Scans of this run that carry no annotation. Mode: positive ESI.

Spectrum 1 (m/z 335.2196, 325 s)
106.0641 (6);
161.0973 (5);
179.0140 (6);
179.9459 (8);
182.9221 (5);
185.0159 (6);
202.1229 (7);
222.9508 (6);
223.1156 (7);
229.1659 (6);
238.9477 (6);
276.0797 (9);
302.1148 (5);
306.8291 (6);
307.1425 (5);
312.8894 (6);
331.2329 (5);
335.2154 (100)

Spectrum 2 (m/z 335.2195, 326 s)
129.1018 (5);
189.1649 (4);
191.0024 (5);
204.9300 (5);
233.9715 (6);
253.0844 (6);
269.1092 (7);
281.1981 (8);
292.8915 (7);
299.8855 (5);
312.9277 (8);
313.0985 (8);
313.1922 (9);
315.1475 (5);
323.0215 (5);
325.1631 (5);
332.2385 (5);
335.2200 (100)

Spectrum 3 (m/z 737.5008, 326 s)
246.9161 (2);
334.1960 (3);
367.2681 (3);
451.0527 (2);
528.8041 (3);
592.9261 (2);
622.0195 (2);
623.0815 (2);
633.2662 (2);
642.3597 (2);
648.0789 (3);
674.8486 (4);
679.4576 (2);
707.9026 (2);
713.0325 (3);
735.3835 (2);
735.5689 (2);
737.5019 (100)

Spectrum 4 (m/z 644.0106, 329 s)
133.0977 (9);
292.0421 (8);
300.2641 (9);
321.2989 (11);
434.8689 (8);
438.8710 (8);
466.2176 (8);
466.7870 (9);
517.9879 (9);
518.4119 (11);
537.1498 (10);
565.0065 (10);
577.0206 (10);
590.5089 (14);
598.7296 (8);
621.2778 (9);
641.5201 (8);
644.0070 (100)

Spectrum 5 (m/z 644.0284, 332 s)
130.0715 (56);
206.9272 (62);
232.9189 (64);
260.0530 (67);
285.2757 (67);
312.1904 (59);
402.9118 (72);
406.1885 (74);
422.0994 (62);
443.0065 (59);
454.2300 (59);
484.2960 (56);
574.0462 (100);
577.3049 (59);
603.9383 (62);
606.3511 (72);
629.0526 (64);
641.8809 (100)

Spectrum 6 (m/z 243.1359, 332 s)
83.0215 (6);
116.9972 (8);
137.9737 (9);
160.0000 (8);
185.1105 (7);
196.9966 (8);
206.9454 (7);
214.8643 (6);
219.0184 (7);
225.1021 (6);
225.2091 (6);
243.1361 (100)

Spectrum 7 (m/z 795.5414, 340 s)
201.0408 (4);
248.1406 (6);
287.1533 (5);
295.2295 (5);
299.0350 (7);
337.0532 (8);
391.7644 (6);
415.0764 (4);
441.7869 (5);
449.2069 (5);
538.0477 (5);
538.9892 (4);
587.0457 (4);
688.7588 (5);
729.8954 (5);
741.3412 (5);
789.8705 (4);
795.5440 (100)

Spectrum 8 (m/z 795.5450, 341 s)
136.0791 (3);
143.0275 (3);
174.9456 (3);
218.0564 (3);
325.2406 (2);
405.0150 (3);
407.6582 (4);
423.1858 (2);
453.1942 (3);
475.1243 (2);
538.5333 (3);
618.2637 (4);
626.2134 (3);
687.9505 (3);
710.9753 (3);
730.9962 (3);
777.4188 (2);
795.5462 (100)

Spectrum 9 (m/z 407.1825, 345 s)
77.0105 (7);
140.0676 (6);
159.9832 (7);
174.9986 (8);
245.9344 (6);
264.2506 (7);
265.2718 (6);
280.2440 (10);
288.8509 (8);
305.1206 (7);
354.0161 (7);
354.9984 (8);
356.2299 (8);
357.2224 (10);
375.0300 (12);
396.8947 (6);
402.1750 (6);
407.1852 (100)

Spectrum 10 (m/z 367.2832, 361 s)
100.1108 (3);
123.1209 (3);
126.1017 (2);
133.0866 (4);
163.0391 (4);
170.0556 (3);
175.1499 (3);
184.0726 (6);
203.0992 (2);
253.2158 (2);
285.1690 (3);
300.9294 (3);
309.1973 (3);
316.9934 (3);
340.9962 (3);
345.4267 (4);
365.1284 (4);
367.2801 (100)

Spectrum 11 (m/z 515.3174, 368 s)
86.0984 (19);
104.1066 (60);
105.1261 (13);
111.1155 (12);
146.9831 (29);
155.0830 (10);
184.0464 (12);
190.9170 (9);
206.9314 (9);
286.1687 (12);
313.2755 (23);
412.8791 (10);
459.2486 (82);
460.2507 (21);
475.3264 (11);
478.2737 (13);
513.8157 (19);
515.3210 (100)

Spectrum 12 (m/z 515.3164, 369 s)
86.0990 (8);
104.1075 (59);
105.1094 (8);
184.0706 (7);
306.9873 (7);
313.2731 (16);
313.9154 (5);
334.9512 (6);
358.1370 (5);
421.2180 (5);
429.0501 (6);
451.1902 (5);
459.2503 (100);
460.2527 (12);
472.3048 (7);
479.3346 (5);
483.2413 (5);
515.3170 (77)

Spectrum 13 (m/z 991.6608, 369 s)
87.1000 (8);
104.1065 (20);
166.0636 (9);
184.0740 (22);
493.2770 (9);
496.3452 (100);
515.3275 (12);
518.3236 (11);
521.1802 (8);
552.5132 (8);
587.2300 (8);
703.4084 (9);
769.8242 (8);
859.4225 (10);
874.8794 (8);
881.0352 (10);
989.6625 (9);
991.6653 (24)

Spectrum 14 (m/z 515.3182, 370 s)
104.1078 (43);
142.0301 (11);
146.9818 (10);
162.9480 (9);
220.0240 (11);
260.9260 (9);
313.2730 (36);
363.1540 (8);
391.9912 (9);
415.2305 (9);
431.0179 (8);
459.2003 (13);
459.2466 (92);
460.2524 (35);
478.3489 (10);
485.7713 (10);
486.2385 (9);
515.3180 (100)

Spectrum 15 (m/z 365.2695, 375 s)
156.0813 (4);
163.1528 (4);
174.0020 (4);
208.9346 (3);
265.9761 (2);
284.9870 (3);
297.1026 (3);
298.7900 (4);
314.0234 (5);
325.1026 (3);
325.2365 (2);
339.2240 (4);
365.2657 (100)

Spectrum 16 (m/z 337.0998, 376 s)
123.0423 (52);
133.1072 (40);
168.1019 (100);
206.9124 (67);
221.0012 (48);
228.9797 (42);
235.1303 (54);
263.1731 (71);
266.9880 (38);
273.1170 (50);
273.1688 (56);
303.1683 (42);
306.8857 (44);
307.0851 (44);
314.0479 (40);
319.7227 (60);
331.1906 (44);
331.2268 (58)

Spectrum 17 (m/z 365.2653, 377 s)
98.9851 (6);
99.0836 (7);
128.9445 (6);
159.0595 (7);
247.2039 (6);
249.1801 (6);
257.9387 (6);
262.9106 (6);
270.0199 (6);
285.7835 (9);
315.0423 (6);
317.1639 (6);
322.8486 (6);
359.2604 (9);
363.0869 (6);
363.1618 (6);
363.3443 (6);
365.2666 (100)

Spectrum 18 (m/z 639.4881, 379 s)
321.1697 (2);
321.2116 (15);
339.2209 (90);
340.2248 (20);
341.2246 (4);
345.2400 (2);
357.2319 (94);
358.2377 (19);
359.2372 (4);
361.2248 (2);
375.2423 (44);
376.2456 (11);
639.4891 (100)

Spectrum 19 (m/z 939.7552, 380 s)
321.2112 (8);
339.2213 (37);
340.2247 (7);
345.2383 (11);
357.2322 (46);
358.2348 (8);
375.2429 (20);
376.2464 (3);
639.4880 (100);
640.4929 (41);
641.4919 (9)

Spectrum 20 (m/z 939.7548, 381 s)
321.2106 (8);
339.2223 (34);
340.2272 (5);
345.2383 (7);
357.2323 (36);
358.2342 (6);
375.2422 (20);
376.2492 (5);
639.4870 (100);
640.4909 (47);
641.4910 (10);
642.4957 (3)

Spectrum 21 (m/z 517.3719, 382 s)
136.9176 (3);
152.0042 (4);
184.0447 (3);
184.0750 (22);
239.0838 (3);
280.0901 (3);
306.0970 (4);
326.0386 (3);
339.2232 (3);
357.2171 (3);
360.0077 (4);
366.1968 (3);
376.9145 (5);
384.2564 (3);
459.2450 (7);
488.6941 (3);
495.2346 (3);
517.3704 (100)

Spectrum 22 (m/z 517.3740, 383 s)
86.0948 (6);
104.1063 (18);
184.0284 (5);
184.0743 (37);
195.0012 (5);
211.0995 (6);
317.9871 (5);
358.2492 (6);
362.2329 (6);
400.7408 (5);
401.1754 (5);
456.1095 (6);
459.2566 (15);
475.0348 (5);
485.7195 (6);
504.3409 (6);
512.1577 (5);
517.3710 (100)

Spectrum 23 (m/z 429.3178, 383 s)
122.0217 (6);
192.8763 (8);
215.0759 (5);
240.2459 (6);
264.1778 (9);
290.1568 (6);
303.1974 (6);
307.6791 (8);
317.0824 (8);
322.2096 (14);
332.2623 (5);
345.2382 (6);
358.2395 (7);
376.2549 (9);
379.1988 (8);
384.2083 (5);
427.3556 (8);
429.3214 (100)

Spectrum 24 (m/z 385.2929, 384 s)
128.9526 (7);
151.1174 (6);
229.1515 (9);
232.9663 (8);
266.8945 (7);
285.1159 (7);
300.0019 (12);
325.2422 (7);
336.1628 (7);
339.1914 (9);
339.2185 (10);
341.2597 (7);
345.2467 (7);
352.2896 (10);
355.2248 (7);
367.2281 (6);
383.2641 (6);
385.2961 (100)

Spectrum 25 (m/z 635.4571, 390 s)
335.1886 (3);
337.1043 (14);
337.2095 (20);
337.6527 (3);
338.1061 (4);
338.2121 (5);
343.2339 (3);
355.1363 (3);
355.2162 (100);
356.2188 (25);
357.2169 (2);
373.1826 (2);
373.2275 (75);
374.2326 (20);
375.2311 (4);
635.4561 (97)

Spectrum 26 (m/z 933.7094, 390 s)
337.2060 (9);
343.2235 (24);
355.2155 (45);
356.2208 (9);
373.2277 (39);
374.2304 (8);
635.4556 (100);
636.4617 (41);
637.4684 (9);
641.4693 (4)

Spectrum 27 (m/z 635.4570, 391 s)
253.2729 (3);
321.2444 (5);
324.6661 (4);
335.1841 (3);
337.0689 (3);
337.1033 (16);
337.2067 (18);
338.1061 (5);
338.2048 (7);
353.0637 (3);
355.2179 (100);
356.2197 (16);
373.1821 (5);
373.2275 (65);
374.2308 (13);
375.2200 (4);
494.4859 (3);
635.4572 (75)

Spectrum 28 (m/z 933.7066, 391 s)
133.1002 (3);
190.0561 (3);
330.6614 (3);
337.2024 (13);
343.1723 (3);
343.2229 (21);
344.2198 (4);
355.2160 (67);
356.2207 (11);
373.2248 (43);
374.2350 (4);
379.2260 (4);
634.9377 (3);
635.4572 (100);
636.4651 (40);
637.4677 (7);
641.4681 (3);
931.5163 (4)

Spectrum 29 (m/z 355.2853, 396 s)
93.0359 (7);
107.0872 (10);
119.0853 (6);
136.9323 (6);
137.0747 (9);
184.0754 (13);
186.0756 (6);
191.9820 (9);
197.9926 (7);
209.0668 (13);
232.1022 (7);
297.2573 (6);
314.2852 (7);
314.8569 (6);
329.1968 (6);
337.7436 (7);
341.2336 (6);
355.2845 (100)

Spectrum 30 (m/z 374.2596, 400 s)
95.0888 (4);
109.0996 (4);
121.0317 (2);
130.9996 (9);
135.1154 (3);
149.0127 (10);
167.0224 (6);
197.1257 (3);
206.1266 (6);
243.1439 (9);
263.2390 (9);
264.2430 (2);
319.1938 (9);
337.2056 (32);
337.2762 (4);
338.2151 (6);
355.2178 (6);
374.2602 (100)

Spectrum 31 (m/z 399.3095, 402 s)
83.0858 (8);
114.0912 (6);
117.9617 (7);
147.1154 (10);
157.0660 (7);
218.8533 (6);
268.8525 (7);
296.2958 (7);
309.1144 (8);
309.3339 (6);
314.2138 (6);
333.1311 (7);
339.2373 (9);
368.7471 (10);
377.0023 (7);
389.2853 (9);
390.2452 (7);
399.3133 (100)

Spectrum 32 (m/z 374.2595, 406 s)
93.0682 (18);
144.1027 (15);
149.0153 (17);
161.0147 (11);
161.9517 (12);
165.1200 (16);
195.1212 (13);
237.1479 (12);
243.1414 (14);
273.9875 (12);
292.3490 (12);
310.9437 (15);
311.0229 (13);
325.3048 (13);
337.2091 (23);
346.0468 (13);
356.1098 (17);
374.2579 (100)

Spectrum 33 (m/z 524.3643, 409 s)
88.0424 (3);
123.1150 (2);
155.0042 (2);
184.0742 (100);
185.0732 (6);
186.0800 (4);
341.3079 (10);
342.3043 (5);
410.9934 (2);
413.8089 (3);
421.2682 (2);
466.2394 (2);
481.0099 (3);
482.1744 (3);
501.8067 (2);
508.3006 (2)

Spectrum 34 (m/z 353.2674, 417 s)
95.0801 (2);
112.0287 (3);
184.0709 (5);
231.1472 (2);
232.1499 (1);
233.1416 (2);
237.9525 (2);
265.2711 (1);
290.6794 (2);
295.1900 (2);
313.2865 (2);
330.7589 (2);
330.8845 (3);
331.2997 (3);
338.3255 (2);
348.8841 (2);
351.2604 (10);
353.2666 (100)

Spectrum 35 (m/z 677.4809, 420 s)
140.0670 (6);
184.0726 (29);
234.9148 (6);
240.9148 (6);
326.2890 (7);
341.2151 (6);
369.3556 (8);
378.3458 (9);
420.8484 (9);
483.4807 (6);
510.7473 (7);
518.5259 (6);
537.5044 (32);
538.5123 (36);
539.4974 (6);
620.2768 (7);
675.5356 (12);
677.4805 (100)

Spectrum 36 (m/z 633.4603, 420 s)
104.1092 (3);
139.0610 (3);
156.9825 (3);
175.0306 (3);
201.0167 (3);
227.0219 (3);
243.0116 (3);
286.8278 (3);
292.0905 (3);
362.9287 (3);
369.3448 (3);
427.3078 (3);
445.2763 (3);
487.2754 (4);
494.4653 (6);
494.5118 (7);
553.7651 (3);
633.4604 (100)

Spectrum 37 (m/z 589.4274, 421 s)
95.0867 (5);
213.1128 (6);
253.8756 (5);
256.8740 (7);
264.2744 (5);
341.2968 (5);
357.0940 (5);
359.0909 (5);
359.1968 (6);
371.9904 (5);
425.7605 (4);
426.8339 (5);
453.0328 (6);
457.3439 (7);
493.3823 (5);
497.2721 (6);
587.3542 (8);
589.4297 (100)

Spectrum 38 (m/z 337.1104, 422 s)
97.1018 (100);
151.0919 (55);
263.2716 (79);
272.2988 (85)

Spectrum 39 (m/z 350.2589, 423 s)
79.0502 (6);
83.0833 (7);
85.0999 (7);
95.0840 (6);
101.0571 (6);
123.1142 (5);
149.0141 (7);
184.0797 (10);
202.1280 (6);
239.2410 (12);
313.2007 (13);
313.2776 (20);
321.3316 (5);
331.2109 (11);
332.1526 (5);
332.2195 (20);
348.7541 (7);
350.2596 (100)

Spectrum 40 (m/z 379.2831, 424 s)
87.0412 (6);
149.0154 (6);
179.1808 (5);
184.0767 (9);
185.9527 (6);
211.0716 (5);
260.0111 (6);
297.0440 (6);
337.1925 (4);
343.1900 (7);
376.7848 (9);
377.3132 (7);
379.2840 (100)

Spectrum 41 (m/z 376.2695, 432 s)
80.0565 (49);
82.0677 (67);
96.0907 (39);
99.1167 (46);
109.1001 (65);
122.0754 (53);
149.0507 (56);
171.1720 (63);
198.1357 (58);
247.2478 (54);
248.2489 (40);
265.2554 (42);
266.2389 (65);
271.2785 (39);
310.9029 (53);
326.9067 (40);
330.1675 (46);
339.2923 (100)

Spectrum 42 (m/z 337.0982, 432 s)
125.1494 (97);
133.0876 (62);
184.0677 (100);
185.0140 (85);
196.1834 (79);
203.0622 (97);
205.0918 (68);
228.0321 (56);
239.0416 (62);
297.0379 (71);
312.9902 (56);
315.1695 (97);
331.2121 (59);
333.2110 (71);
335.1565 (68);
335.2900 (59);
335.3110 (100)

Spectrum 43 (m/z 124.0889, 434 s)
100.0265 (8);
124.0869 (100)

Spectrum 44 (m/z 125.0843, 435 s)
84.9580 (23);
107.0629 (16);
109.0310 (19);
115.9645 (21);
116.9704 (52);
125.0878 (100)

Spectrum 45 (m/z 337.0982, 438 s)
77.0353 (93);
82.9441 (60);
134.9994 (87);
170.9741 (70);
179.9663 (97);
200.9442 (63);
207.0797 (70);
214.0892 (67);
232.8402 (77);
249.0175 (67);
264.2726 (57);
291.1103 (73);
291.2023 (100);
308.9032 (90);
335.2554 (73);
335.2936 (100)

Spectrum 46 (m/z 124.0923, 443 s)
83.0598 (90);
99.9470 (100);
107.0620 (83);
116.9731 (72)

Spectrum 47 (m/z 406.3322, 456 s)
80.9460 (6);
135.0055 (9);
159.0827 (6);
161.1006 (6);
173.0389 (6);
184.0707 (15);
251.0976 (8);
251.1832 (7);
264.2680 (8);
268.8621 (8);
339.2249 (6);
347.1719 (15);
349.2765 (6);
360.3232 (11);
361.3242 (14);
382.8831 (8);
387.2253 (6);
406.3339 (100)

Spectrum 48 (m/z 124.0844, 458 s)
83.0585 (6);
124.0868 (100)

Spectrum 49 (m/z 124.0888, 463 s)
95.0487 (4);
124.0866 (100)

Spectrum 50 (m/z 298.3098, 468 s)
81.0687 (15);
113.1249 (25);
116.1050 (17);
119.0884 (20);
155.0876 (13);
199.1331 (16);
203.9030 (14);
214.0992 (20);
234.8219 (12);
251.8914 (12);
256.2667 (100);
257.2658 (26);
257.9154 (14)

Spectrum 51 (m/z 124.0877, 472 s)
84.0545 (2);
124.0863 (100)

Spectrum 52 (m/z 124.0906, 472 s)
84.0418 (64);
101.9461 (71);
112.0376 (64);
115.9613 (100);
116.9737 (68)

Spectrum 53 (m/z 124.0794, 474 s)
83.0586 (67);
108.8532 (100)

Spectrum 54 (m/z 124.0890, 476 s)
83.0578 (2);
84.0734 (4);
115.9668 (4);
124.0869 (100)

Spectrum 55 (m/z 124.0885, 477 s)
83.0603 (5);
124.0869 (100)

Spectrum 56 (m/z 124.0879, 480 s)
115.9656 (4);
124.0866 (100)

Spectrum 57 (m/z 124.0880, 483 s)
77.0347 (3);
83.0596 (6);
124.0866 (100)

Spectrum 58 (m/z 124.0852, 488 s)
83.0621 (4);
84.0426 (3);
95.0549 (2);
102.9535 (2);
124.0867 (100)

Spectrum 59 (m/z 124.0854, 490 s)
81.0344 (2);
83.0597 (3);
124.0860 (100)

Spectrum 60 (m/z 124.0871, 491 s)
115.9604 (3);
124.0865 (100)

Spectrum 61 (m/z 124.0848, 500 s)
83.0619 (2);
115.9712 (2);
116.9693 (4);
124.0875 (100)

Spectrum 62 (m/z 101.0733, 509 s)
83.0855 (17);
98.0090 (11);
101.0716 (100)

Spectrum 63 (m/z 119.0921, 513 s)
76.9312 (32);
116.9720 (33);
119.0901 (100)

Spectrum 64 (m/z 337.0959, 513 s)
87.9785 (47);
90.9746 (56);
100.0723 (92);
114.0941 (53);
121.0986 (67);
137.0545 (78);
163.1449 (78);
169.0301 (58);
212.1412 (92);
242.8482 (81);
256.1278 (58);
275.0888 (56);
282.7592 (100);
321.3288 (58)

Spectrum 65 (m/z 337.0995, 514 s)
80.9455 (7);
81.0692 (6);
85.0677 (5);
114.9037 (10);
147.0144 (8);
184.8871 (5);
208.9116 (4);
217.9269 (4);
226.1322 (4);
242.8451 (5);
247.0740 (5);
254.2475 (4);
261.0829 (5);
269.8575 (6);
282.0792 (4);
301.8753 (4);
337.1041 (100)

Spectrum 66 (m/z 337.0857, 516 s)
81.0698 (71);
85.1001 (76);
142.1210 (74);
148.0716 (74);
252.8737 (59);
277.1411 (62);
289.2264 (65);
303.2976 (56);
325.2389 (100)

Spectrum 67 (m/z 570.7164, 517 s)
93.0705 (8);
122.9771 (9);
143.0764 (9);
175.1378 (11);
184.8895 (19);
204.1567 (10);
208.1363 (10);
221.1364 (9);
233.0452 (11);
247.8293 (8);
254.2826 (9);
270.2797 (8);
285.8182 (15);
300.2895 (29);
301.2941 (8);
313.9031 (8);
568.5717 (18);
570.7176 (100)

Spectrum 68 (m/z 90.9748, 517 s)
87.9884 (59);
88.0029 (42);
89.0020 (100)

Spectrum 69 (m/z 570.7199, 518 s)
117.0914 (7);
177.1195 (7);
184.8852 (14);
248.1619 (8);
284.8131 (10);
285.8033 (10);
300.2880 (14);
342.7648 (10);
353.7664 (8);
400.7650 (7);
456.7561 (7);
484.9957 (7);
485.6701 (8);
552.9382 (8);
567.4690 (7);
568.5563 (33);
569.1513 (7);
570.7195 (100)

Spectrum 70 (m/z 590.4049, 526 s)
184.8935 (11);
236.2372 (21);
252.2805 (6);
264.2688 (100);
265.2748 (19);
277.2232 (6);
282.2811 (18);
284.8120 (5);
312.3312 (6);
353.8020 (5);
388.8702 (5);
437.0038 (5);
525.9426 (7);
576.5771 (34);
587.5441 (51);
588.5024 (8);
588.5509 (22);
590.4007 (26)

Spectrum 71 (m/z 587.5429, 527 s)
80.9482 (5);
88.0445 (6);
118.9720 (4);
156.0741 (6);
158.9590 (5);
223.7534 (5);
284.8121 (8);
288.1247 (5);
299.1465 (6);
311.0562 (6);
329.9700 (6);
351.2165 (6);
424.7416 (5);
515.6859 (6);
552.0994 (6);
584.4564 (8);
586.0428 (4);
587.5502 (100)

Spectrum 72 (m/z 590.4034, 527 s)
163.1452 (8);
226.9537 (7);
236.2386 (26);
247.8337 (12);
252.2671 (13);
254.2421 (6);
264.2698 (100);
282.2787 (12);
284.8170 (7);
312.3284 (8);
517.5460 (8);
576.5648 (59);
585.3031 (6);
586.9220 (6);
587.5441 (84);
588.4653 (6);
588.5476 (36);
590.4030 (67)

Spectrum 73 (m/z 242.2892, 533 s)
85.0986 (88);
90.9776 (66);
100.1185 (100);
110.0922 (53);
164.1272 (75);
175.0919 (66);
219.0568 (66);
233.8969 (72)

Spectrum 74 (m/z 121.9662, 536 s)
100.5111 (24);
103.9543 (27);
121.9647 (100)

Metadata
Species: Homo sapiens
MS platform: impact
Method: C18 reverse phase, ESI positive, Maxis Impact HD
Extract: ethanol-water (9:1)
Material: feces
Clinical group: healthy
Time: day 24
Title: Malawi Legume Study
MassIVE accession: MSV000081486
